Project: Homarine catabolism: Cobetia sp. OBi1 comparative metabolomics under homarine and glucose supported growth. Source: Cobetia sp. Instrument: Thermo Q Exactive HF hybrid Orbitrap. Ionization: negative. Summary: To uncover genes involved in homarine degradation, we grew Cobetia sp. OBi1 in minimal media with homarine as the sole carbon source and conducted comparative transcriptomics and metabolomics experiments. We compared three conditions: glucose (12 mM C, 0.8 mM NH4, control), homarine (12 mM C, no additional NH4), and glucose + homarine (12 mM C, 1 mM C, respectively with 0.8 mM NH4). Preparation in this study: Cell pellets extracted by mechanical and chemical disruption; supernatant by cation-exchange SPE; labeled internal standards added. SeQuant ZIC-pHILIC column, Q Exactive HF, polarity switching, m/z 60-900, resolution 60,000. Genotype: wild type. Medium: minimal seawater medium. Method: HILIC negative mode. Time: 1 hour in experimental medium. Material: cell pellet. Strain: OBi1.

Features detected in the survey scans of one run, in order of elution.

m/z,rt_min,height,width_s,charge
249.970,18.70,3.0e4,105,-
128.009,18.74,3.2e4,34,-
96.976,18.79,2.6e5,7,-
98.966,18.81,1.5e5,4,-
97.003,18.81,4.0e4,29,-
61.009,18.81,3.3e4,17,-
185.046,18.81,2.9e4,20,-
156.996,18.81,2.9e4,51,-
214.080,18.82,2.0e5,27,-
200.057,18.82,4.2e4,104,-
158.035,18.82,4.0e4,15,-
74.993,18.84,2.4e5,41,-
214.080,18.84,1.7e5,19,-
93.000,18.84,5.8e4,15,-
168.041,18.86,3.6e4,21,-
185.010,18.86,3.0e4,13,-
61.003,18.87,6.7e4,18,-
131.082,18.91,6.6e4,24,-
187.070,18.93,4.0e4,27,-
94.037,18.94,3.5e4,11,-
138.092,18.96,1.2e5,25,-
161.046,18.96,1.1e5,82,-
245.087,18.96,5.7e4,17,-
196.062,18.96,4.0e4,7,-
123.038,18.96,3.3e4,38,-
135.038,18.96,2.9e4,14,-
80.011,18.98,1.1e5,192,-
195.086,18.98,5.5e4,23,-
243.100,18.98,3.4e4,36,-
148.062,18.98,2.9e4,9,-
143.107,18.99,1.2e5,325,-
235.121,18.99,3.0e4,10,-
182.109,19.03,4.2e4,27,-
205.094,19.04,1.2e5,26,-
61.036,19.06,4.5e4,16,-
263.085,19.08,2.8e4,8,-
154.959,19.09,2.9e4,32,-
146.045,19.11,2.5e5,5,-
90.009,19.11,2.2e5,11,-
175.062,19.11,2.2e5,26,-
141.066,19.11,2.0e5,4,-
98.966,19.11,2.0e5,32,-
108.019,19.11,1.7e5,5,-
267.072,19.11,1.3e5,8,-
187.062,19.11,1.3e5,8,-
96.056,19.11,1.2e5,18,-
160.051,19.11,1.1e5,16,-
146.035,19.11,1.1e5,9,-
172.062,19.11,9.8e4,26,-
201.078,19.11,9.5e4,6,-
200.094,19.11,5.8e4,5,-
228.089,19.11,5.7e4,14,-
156.056,19.11,5.6e4,5,-
208.934,19.11,5.4e4,28,-
119.060,19.11,5.4e4,9,-
210.078,19.11,4.7e4,13,-
169.051,19.11,4.6e4,7,-
176.046,19.11,4.4e4,12,-
180.077,19.11,4.2e4,26,-
176.082,19.11,4.1e4,62,-
196.062,19.11,3.9e4,4,-
147.055,19.11,3.4e4,27,-
158.035,19.11,3.4e4,26,-
172.051,19.11,3.4e4,23,-
136.939,19.11,3.3e4,25,-
195.051,19.11,3.2e4,27,-
219.088,19.11,2.9e4,25,-
132.039,19.11,2.9e4,7,-
116.024,19.13,1.3e5,12,-
119.024,19.13,1.1e5,26,-
117.020,19.13,3.4e4,12,-
232.083,19.13,3.0e4,20,-
214.080,19.15,1.7e5,13,1
141.000,19.15,1.4e5,58,-
300.904,19.15,3.5e4,21,-
125.071,19.15,3.1e4,44,-
152.034,19.15,2.9e4,47,-
226.073,19.16,3.4e4,13,-
128.009,19.16,2.9e4,65,-
96.976,19.20,2.9e5,20,-
61.001,19.20,1.3e5,7,-
61.998,19.20,8.0e4,9,-
95.060,19.25,3.6e4,54,-
79.029,19.27,3.6e4,16,-
107.037,19.30,4.5e4,24,-
134.894,19.33,2.4e5,7,-
146.045,19.33,1.6e5,7,-
267.072,19.33,1.1e5,8,-
227.057,19.33,6.7e4,9,-
272.883,19.33,4.2e4,13,-
155.035,19.33,2.9e4,19,-
96.976,19.35,2.4e5,4,-
224.906,19.37,3.3e4,22,-
61.027,19.40,5.2e4,45,-
61.017,19.42,1.1e5,23,-
61.036,19.42,4.3e4,28,-
139.974,19.42,4.1e4,252,-
122.035,19.44,2.8e5,6,-
76.003,19.44,1.6e5,7,-
61.002,19.44,8.8e4,10,-
